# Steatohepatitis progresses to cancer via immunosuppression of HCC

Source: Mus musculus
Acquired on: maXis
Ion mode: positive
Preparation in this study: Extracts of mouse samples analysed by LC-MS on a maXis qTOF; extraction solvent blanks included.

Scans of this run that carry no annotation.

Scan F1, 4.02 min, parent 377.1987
high, over 30%: 99.0824 179.1447 277.2158 295.2275 296.2274 297.2239 321.2291 343.2293 361.2330 375.2569 377.1951. mid, 10 to 30%: 133.1003 135.1170 209.1191 227.1249 251.1753 267.1783 278.2191 325.2171 362.2427 375.1850 375.2246.

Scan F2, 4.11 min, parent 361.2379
high, over 30%: 121.1028 149.0991 341.2471 359.1999 359.2527 361.2336. mid, 10 to 30%: 95.0860 119.0851 133.0983 155.0854 159.1116 183.1164 187.0842 187.1116 195.1181 214.1658 263.1585 313.1736 326.1537 327.2365 343.2283 344.2239.

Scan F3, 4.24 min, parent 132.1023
high, over 30%: 86.0978 132.1007. mid, 10 to 30%: 87.1023.

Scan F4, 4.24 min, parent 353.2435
high, over 30%: 353.2452. mid, 10 to 30%: 131.0846 145.1030 147.1174 149.1348 155.1064 157.1014 167.0827 171.1162 192.1382 201.1662 211.1462 239.1818 269.1867 271.1640 297.1951 303.1927 315.1913 327.2389 333.2082 335.2308 351.2232.

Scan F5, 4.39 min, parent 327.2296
high, over 30%: 327.2327. mid, 10 to 30%: 95.0866 100.0751 119.0889 121.1034 128.0612 135.0793 157.1046 170.1396 198.1462 213.0920 219.1495 225.1631 235.1608 254.1969 263.1331 267.0554 308.0881 311.2950 317.2248 325.2112 325.2451.

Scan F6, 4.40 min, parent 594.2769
high, over 30%: 337.2526 343.1654 344.1730 460.2914 461.2879 478.3003 496.3100 591.3130 592.3196. mid, 10 to 30%: 122.0702 124.0443 159.1203 209.1317 293.2258 319.2443 329.1814 338.2507 345.1789 466.2368 479.3030 514.3295 577.3465.

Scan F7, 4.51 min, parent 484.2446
high, over 30%: 353.2456 371.2581. mid, 10 to 30%: 180.0996 359.1613 372.2608 389.2676 484.2464. low, up to 10%: 152.0714 159.1167 168.1027 181.1039 193.1190 194.0802 245.1526 293.1831 305.1888 335.2329 354.2505 360.1621 369.2399 447.2728 481.3257.

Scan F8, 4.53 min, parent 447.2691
high, over 30%: 429.2982 447.2697. mid, 10 to 30%: 157.1035 225.1610 395.2906 411.2852 445.2565. low, up to 10%: 145.1030 158.1040 175.1469 183.1181 198.1318 255.1743 271.2105 272.1715 309.2038 365.2867 393.2887 413.2994 430.3031 431.2840 431.3219.

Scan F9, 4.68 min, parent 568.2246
high, over 30%: 411.2200 429.2321 527.1968 545.2056. mid, 10 to 30%: 393.2090 412.2264 430.2322 447.2405 528.1973 546.2084. low, up to 10%: 317.1417 355.2614 373.2804 394.2186 409.2127 448.2429 465.2475 491.1712 509.1812 529.1899 547.2108 568.2240.

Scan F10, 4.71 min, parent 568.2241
high, over 30%: 411.2189 429.2286 447.2417 527.1986 545.2075. mid, 10 to 30%: 393.2103 412.2221 465.2531 509.1809 528.2039 546.2164 547.2166. low, up to 10%: 355.2618 394.2144 395.2167 430.2353 448.2440 491.1796 527.1390 529.2005 548.2151 566.3638.

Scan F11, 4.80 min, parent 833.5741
high, over 30%: 353.2455 371.2571 373.2722 389.2683 407.2754. mid, 10 to 30%: 335.2390 347.1554 354.2534 355.2635 372.2586 374.2708 390.2711 405.2595 408.2815 425.2873. low, up to 10%: 189.1288 247.1691 356.2588 369.2443 391.2755 447.2745 833.5642.

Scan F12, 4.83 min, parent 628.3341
high, over 30%: 302.1958 628.3347. mid, 10 to 30%: 174.0776 284.1865 303.2017. low, up to 10%: 115.0622 124.0798 162.0785 192.0892 258.1042 294.1783 316.2018 329.1465 344.2114 353.2308 361.1478 413.2744 591.2974 625.3195 625.3976 626.2805 626.3299.

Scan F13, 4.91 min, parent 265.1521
high, over 30%: 105.0716 109.0959 141.0215 173.1299 195.1245 204.0985 208.0931 211.1456 214.1142 219.0799 219.1434 222.0846 224.1201 228.0793 233.1316 241.1263 250.1351 251.0881 252.1718 256.1446 262.1604 263.1575.

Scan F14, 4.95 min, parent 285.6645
high, over 30%: 206.1155 215.1180 224.1232 233.1295 242.1354 251.1405 260.1445 263.1502 272.1527. mid, 10 to 30%: 161.0908 164.0776 175.0276 197.1071 200.1195 203.0580 236.1345 254.1444. low, up to 10%: 178.0891 183.1027 229.0933 238.1465 245.1331.

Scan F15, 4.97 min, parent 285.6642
high, over 30%: 215.1198 224.1245 233.1300 242.1339 251.1396 260.1460. mid, 10 to 30%: 176.0926 206.1145 269.1093 272.1476 274.1590 283.1620. low, up to 10%: 81.0732 119.0890 159.1145 197.1114 202.1102 202.8048 203.0640 211.1008 225.1279 263.1672.

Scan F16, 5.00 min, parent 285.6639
high, over 30%: 215.1190 224.1242 233.1290 242.1343 251.1405 260.1473 272.1558. mid, 10 to 30%: 81.0717 176.0743 206.1065 225.1262 253.1364 263.1530 269.1484 274.1606 283.1576. low, up to 10%: 137.0349 147.1150 157.0212 234.1387 252.1921 271.1205.

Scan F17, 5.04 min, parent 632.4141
high, over 30%: 251.1784 269.1911 315.1964 355.2632 465.2543 632.4106. mid, 10 to 30%: 180.1045 195.1158 211.1497 297.1826 298.1896 303.1674 316.2012 373.2745 374.2770 429.2295 447.2459 448.2430 605.3990. low, up to 10%: 167.0882 175.1100 270.1940.

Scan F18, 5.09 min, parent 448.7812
high, over 30%: 131.0874 145.1021 159.1129 161.1353 187.1508 213.1633 315.1963 355.2674 373.2712 395.2863 413.3036 428.2788 429.2323 431.3151 446.2493 447.2430. mid, 10 to 30%: 119.0884 147.1149 356.2687 410.2614 414.3090 437.2747.

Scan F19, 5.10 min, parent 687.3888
high, over 30%: 355.1881. mid, 10 to 30%: 337.1743 355.2550 356.1905 687.3818. low, up to 10%: 189.1635 221.1449 252.1835 283.1845 315.2066 338.1795 353.2212 356.2469 357.1600 357.1994 373.2754 400.2499 476.2146 479.7948 684.3593 684.4105 685.4365.

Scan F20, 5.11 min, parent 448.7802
high, over 30%: 135.1161 159.1148 161.1339 173.1315 273.2277 337.2513 353.2581 355.2610 356.2685 371.2532 373.2671 413.3071 414.3103 419.2674 419.7665 429.2397 429.2987 430.3046 437.2722 437.7729 446.3039 447.2468.

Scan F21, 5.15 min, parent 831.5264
high, over 30%: 353.2472 355.2642 371.2573 389.2667 405.2278 407.2800 425.2903. mid, 10 to 30%: 99.0819 171.1037 277.2171 295.2246 323.2514 335.2450 354.2515 373.2714 387.2521 390.2749 391.2797 406.2347 423.2409 423.2691 465.2524.

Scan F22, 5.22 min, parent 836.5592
high, over 30%: 431.2756 632.4127 632.9142. mid, 10 to 30%: 355.2623 371.2572 389.2672 407.2771 432.2791 447.2437 633.4169. low, up to 10%: 353.2442 356.2662 373.2717 390.2711 391.2846 425.2871 426.3214 429.2325 465.2499 633.9170 634.4126 836.5521.

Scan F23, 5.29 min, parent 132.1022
high, over 30%: 86.0980 132.1029. low, up to 10%: 87.1006 113.9620 116.9591.

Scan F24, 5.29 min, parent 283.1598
high, over 30%: 215.1212 224.1254 233.1302 254.1438 260.1472 274.1566. mid, 10 to 30%: 85.0664 189.0859 206.1142 245.1395 263.1522 272.1563. low, up to 10%: 83.0889 117.0712 151.0140 157.0189 159.1180 188.0933 218.9745 235.1052 242.1395 269.1013.

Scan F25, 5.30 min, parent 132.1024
high, over 30%: 86.0990 132.1019. mid, 10 to 30%: 87.1004. low, up to 10%: 104.0097 114.0914.

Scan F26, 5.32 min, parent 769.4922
high, over 30%: 279.2302. mid, 10 to 30%: 280.2339 355.2655 373.2702. low, up to 10%: 95.0873 109.1008 137.1327 147.1181 159.1160 161.1326 173.1285 209.1529 223.1663 261.2218 277.2177 281.2331 337.2520 356.2664 374.2759 391.2834.

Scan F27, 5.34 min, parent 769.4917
high, over 30%: 279.2312. mid, 10 to 30%: 280.2347 355.2633 373.2731. low, up to 10%: 95.0874 123.1164 137.1327 159.1184 173.1334 209.1534 281.2332 356.2641 374.2803 389.2705 391.2850 392.2931.

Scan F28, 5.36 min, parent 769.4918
high, over 30%: 279.2306. mid, 10 to 30%: 280.2343 355.2626 373.2727. low, up to 10%: 81.0738 95.0876 137.1330 173.1294 175.1499 187.1457 209.1545 223.1678 277.2171 281.2332 353.2426 356.2649 371.2597 374.2779 389.2726 391.2843 407.2801 766.4680.

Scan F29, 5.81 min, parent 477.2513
high, over 30%: 431.2459 449.2546. mid, 10 to 30%: 413.2328 450.2603. low, up to 10%: 81.0728 133.1013 135.0780 180.1053 189.1242 211.1544 395.2221 414.2372 432.2494 433.1816 451.2620 453.2572 464.3215 474.3124 474.3607 475.2702 475.3109 475.3326.

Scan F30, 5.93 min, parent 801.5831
high, over 30%: 355.2617 357.2761 373.2738 389.2671 391.2818 409.2937 413.2661 415.2831. mid, 10 to 30%: 275.1986 353.2469 356.2647 358.2826 371.2496 375.2875 392.2849 393.2871 410.3008 411.2530. low, up to 10%: 133.1035 374.2746 411.3048 428.3001.

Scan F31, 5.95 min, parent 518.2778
high, over 30%: 413.2345 431.2422 449.2583 467.2701 495.2640. mid, 10 to 30%: 145.0653 147.1132 379.2003 395.2229 414.2314 432.2506 447.2428 450.2609 468.2625 477.2580 485.2922 495.1997 496.2639 500.2715 515.3338 515.3652 516.3398.

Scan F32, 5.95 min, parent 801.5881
high, over 30%: 355.2612 357.2780 373.2706 389.2638 391.2860 409.2955 413.2656 415.2822. mid, 10 to 30%: 161.1340 247.1711 307.2655 356.2643 358.2804 371.2586 374.2732 375.2936 392.2854 410.2991 411.2516 414.2679 649.1605 799.4413.

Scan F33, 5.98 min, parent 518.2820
high, over 30%: 413.2384 431.2462 449.2562 495.2607. mid, 10 to 30%: 119.0870 153.0894 159.1146 379.2957 395.2318 429.2289 432.2487 465.2505 467.2607 477.2563 479.2305 496.2776 500.3261 515.3006 515.3442 516.3492. low, up to 10%: 303.1716 515.2635.

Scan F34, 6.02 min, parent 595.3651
high, over 30%: 180.1020. mid, 10 to 30%: 188.0702 205.0986 303.1691 305.1858 337.2495 541.3403 559.3536 577.3588 593.3232 595.3613. low, up to 10%: 135.1175 181.1037 189.0726 199.1471 295.2024 306.1856 338.2570 542.3488 560.3515 578.3615 593.3943.

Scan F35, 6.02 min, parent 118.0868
high, over 30%: 118.0864. mid, 10 to 30%: 118.0665.

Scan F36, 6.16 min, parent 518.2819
high, over 30%: 413.2345 431.2507 449.2536 467.2621 495.2604. mid, 10 to 30%: 159.1149 161.1314 177.1256 225.0832 353.2513 355.2622 373.2716 389.2668 391.2770 395.2315 414.2386 432.2419 450.2660 496.2695 499.2505 515.2670 515.3732.

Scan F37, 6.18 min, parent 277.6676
high, over 30%: 215.1192 224.1255 225.1328 233.1271 237.1419 245.1398. mid, 10 to 30%: 95.0847 149.0095 151.0243 180.0698 183.0849 184.0872 197.1283 204.1182 214.1135 215.0712 227.0662 236.1314 254.1459 257.1445 265.1487 267.0842.

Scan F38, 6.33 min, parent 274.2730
high, over 30%: 256.2572 274.2719. mid, 10 to 30%: 121.1077 143.0892 149.1029 149.1384 151.0438 178.0253 184.0947 223.1126 224.1273 228.9499 231.2603 241.1000 246.0996 253.0504 254.1443 255.1357 261.1021 265.1483 267.0934 270.1613.

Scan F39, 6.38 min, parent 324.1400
high, over 30%: 324.1381. mid, 10 to 30%: 81.0714 123.1162 124.1250 155.0302 277.1363 277.2164 278.1432. low, up to 10%: 83.0878 110.0262 155.8057 201.1645 215.1742 225.0926 231.2218 237.0787 268.0958 274.1425 276.1644 291.1764 298.0754 307.2304.

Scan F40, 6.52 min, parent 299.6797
high, over 30%: 238.1414 247.1408 256.1482 265.1562. mid, 10 to 30%: 147.1129 175.1100 183.0872 186.0813 193.0846 195.1141 199.1429 205.1318 224.1221 232.1431 249.1510 250.8137 274.1610 277.1599 280.2281 280.2561 286.1573 291.1414.

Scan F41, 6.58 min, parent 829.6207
high, over 30%: 357.2791 383.2942 401.3038. mid, 10 to 30%: 161.1343 307.2638 355.2610 358.2778 373.2731 375.2876 384.2961 402.3090 419.3161 437.1957. low, up to 10%: 145.0996 187.1488 318.3000 319.2441 337.2507 356.2654 371.2992 420.3235 438.2008.

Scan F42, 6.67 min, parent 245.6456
high, over 30%: 225.1344 234.1360. mid, 10 to 30%: 81.0723 92.0570 95.0853 107.0868 119.0877 131.0893 135.1066 177.0867 178.0961 195.0751 204.1107 211.0654 225.8699 226.1295 243.1453. low, up to 10%: 123.1129 168.0965 175.0247 191.1061 225.1659.

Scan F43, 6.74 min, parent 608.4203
high, over 30%: 357.2785 358.2827 413.2357 449.2585 467.2661 608.4180. mid, 10 to 30%: 395.2270 431.2476 447.2383 450.2570. low, up to 10%: 161.1343 221.1519 339.2687 394.2628 396.2258 411.2727 414.2410 432.2470 448.2474 465.2582 468.2669 599.9227.

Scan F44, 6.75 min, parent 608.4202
high, over 30%: 357.2780 358.2813 431.2452 449.2568 608.4216. mid, 10 to 30%: 413.2349 450.2599 467.2691 599.4118. low, up to 10%: 161.1332 177.1257 195.1387 215.1788 275.2014 339.2714 395.2247 412.2805 414.2408 432.2506 447.2403 600.4199 605.3633.

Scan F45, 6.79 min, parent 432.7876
high, over 30%: 357.2778 403.2710 412.2737 412.7767 413.2345 421.2791 421.7782 431.2464. mid, 10 to 30%: 358.2813 395.2230 403.7703 413.2782 422.2874. low, up to 10%: 135.1182 147.1192 275.1971 394.2603 396.2289 412.4396 414.2309 415.3223 422.7870.

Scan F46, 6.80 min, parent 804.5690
high, over 30%: 357.2779 415.2816 608.4185. mid, 10 to 30%: 329.2446 347.2569 358.2805 410.2659 411.2166 413.2660 416.2841 433.2916 608.9203 609.4254. low, up to 10%: 330.2490 348.2564 410.3243 414.2696 417.2849 431.2448 449.2575 467.2671 785.5861.

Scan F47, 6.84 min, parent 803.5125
high, over 30%: 329.2451 357.2776 415.2816. mid, 10 to 30%: 330.2484 347.2535 358.2816 410.2600 411.2193 413.2685 416.2836 433.2915 449.2569 608.4235 608.9284. low, up to 10%: 307.2635 339.2682 348.2596 408.3101 410.3233 411.2669 431.2435 609.4255.

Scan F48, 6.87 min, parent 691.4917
high, over 30%: 357.2780. mid, 10 to 30%: 299.1968 358.2814 375.2881. low, up to 10%: 149.1412 159.1145 161.1302 199.1487 201.1676 211.1468 221.1514 243.2104 247.1702 253.1917 282.2778 298.2684 300.2026 300.2903 339.2612 373.2701 375.2317 376.2950.

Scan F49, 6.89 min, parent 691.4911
high, over 30%: 282.2785 300.2892 357.2791 358.2809. mid, 10 to 30%: 253.1957 283.2832 299.2014 375.2888. low, up to 10%: 135.1171 161.1314 189.1644 215.1796 243.2128 247.1696 252.2691 261.1848 264.2593 298.2787 301.2864 339.2651 376.2935 689.4482.

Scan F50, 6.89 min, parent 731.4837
high, over 30%: 321.1797 339.1923. mid, 10 to 30%: 337.2320 340.1937 731.4819. low, up to 10%: 184.0709 282.2858 322.1857 344.3126 357.2773 358.2969 401.3070 413.2631 414.3047 415.2813 416.2884 419.3243 433.2889 728.4280 729.3864.

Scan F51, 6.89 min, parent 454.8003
high, over 30%: 184.0732 311.2650 357.2758 425.2826 431.2408 434.2851 452.3093. mid, 10 to 30%: 81.0716 104.1094 124.9982 155.0107 349.1754 358.2827 366.2310 413.2351 415.2793 434.7888 435.2949 443.7917 449.2661 450.2456 453.2875.

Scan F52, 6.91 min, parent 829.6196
high, over 30%: 299.2572 357.2773 440.2769. mid, 10 to 30%: 358.2823 383.2934 401.3028 419.3149 437.1939 441.2820. low, up to 10%: 159.1165 221.1503 300.2652 307.2650 337.2498 339.2701 355.2624 375.2909 379.2207 384.2964 402.3051 422.2637 829.6161.

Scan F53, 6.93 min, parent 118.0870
high, over 30%: 118.0873. mid, 10 to 30%: 117.0244. low, up to 10%: 117.0652 118.1225.

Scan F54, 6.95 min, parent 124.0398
high, over 30%: 124.0400. mid, 10 to 30%: 123.0584 124.0891. low, up to 10%: 123.0864 123.1158 124.1118 124.1575.

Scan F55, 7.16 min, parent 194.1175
high, over 30%: 194.1154. mid, 10 to 30%: 170.9609 192.1002. low, up to 10%: 133.0639 135.0426 146.0606 147.0017.

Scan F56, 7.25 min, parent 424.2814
high, over 30%: 252.2667 422.3271 424.2795. mid, 10 to 30%: 81.0732 85.0296 270.2761. low, up to 10%: 124.0370 150.1351 198.0619 221.1535 222.1586 227.1151 244.1112 251.1306 253.2720 266.2599 293.1546 301.2181 350.2448 351.2259 406.2650 422.2641.

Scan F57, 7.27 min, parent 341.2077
high, over 30%: 323.1999 339.2027 339.2457 341.2068. mid, 10 to 30%: 123.1155 125.0697 133.1015 145.1040 207.1058 212.1164 228.0997 229.1684 259.1585 268.2325 293.1370 307.1850 312.1617 312.3334 319.6639 328.1587 337.7219 339.1205.

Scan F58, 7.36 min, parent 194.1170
high, over 30%: 194.1193. mid, 10 to 30%: 135.0407 135.0938. low, up to 10%: 109.1008 123.0431 135.1160 177.1617 185.0103.

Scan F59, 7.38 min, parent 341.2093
high, over 30%: 323.2074 339.2496 341.2065. mid, 10 to 30%: 76.0414 81.0730 165.0879 220.1377 223.0723 257.1566 305.6723 330.1480 331.1847 338.1387. low, up to 10%: 135.1150 137.0747 193.1038 195.1391 251.9840 266.1121 295.1851 320.1227 339.1523.

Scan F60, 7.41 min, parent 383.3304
high, over 30%: 383.3260. mid, 10 to 30%: 95.0542 95.0861 124.1554 133.1015 135.1148 137.1335 145.1005 147.1158 159.1177 195.8233 199.1584 237.1200 252.1666 255.2107 256.2126 317.2530 341.2116 374.7156 381.1782 381.2473 381.3000.

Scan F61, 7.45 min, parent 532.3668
high, over 30%: 532.3672. mid, 10 to 30%: 361.2730. low, up to 10%: 129.0516 161.0844 193.0453 195.0036 199.1226 201.0678 202.0745 203.1782 213.1155 260.1161 320.1894 337.2790 363.2962 476.2690 507.1917 515.3180 517.3412 529.3120 529.3530 530.3417.

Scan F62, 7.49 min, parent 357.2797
high, over 30%: 357.2797. mid, 10 to 30%: 101.0587 119.0860 121.1001 161.1322 175.1453 215.1811 247.1668 341.2482 355.2606. low, up to 10%: 81.0706 123.1188 133.1033 136.9330 147.1197 149.1321 257.2253 258.2224 275.1848 299.0254 339.2536 342.2508.

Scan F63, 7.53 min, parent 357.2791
high, over 30%: 357.2750. mid, 10 to 30%: 121.1008 147.1163 169.0861 221.1576 257.2253 275.2080 321.2760. low, up to 10%: 81.0713 101.0609 197.1316 203.1501 239.1165 243.2150 294.1680 299.1651 303.2691 339.1711 339.2737 339.2932 340.2888 355.2622.
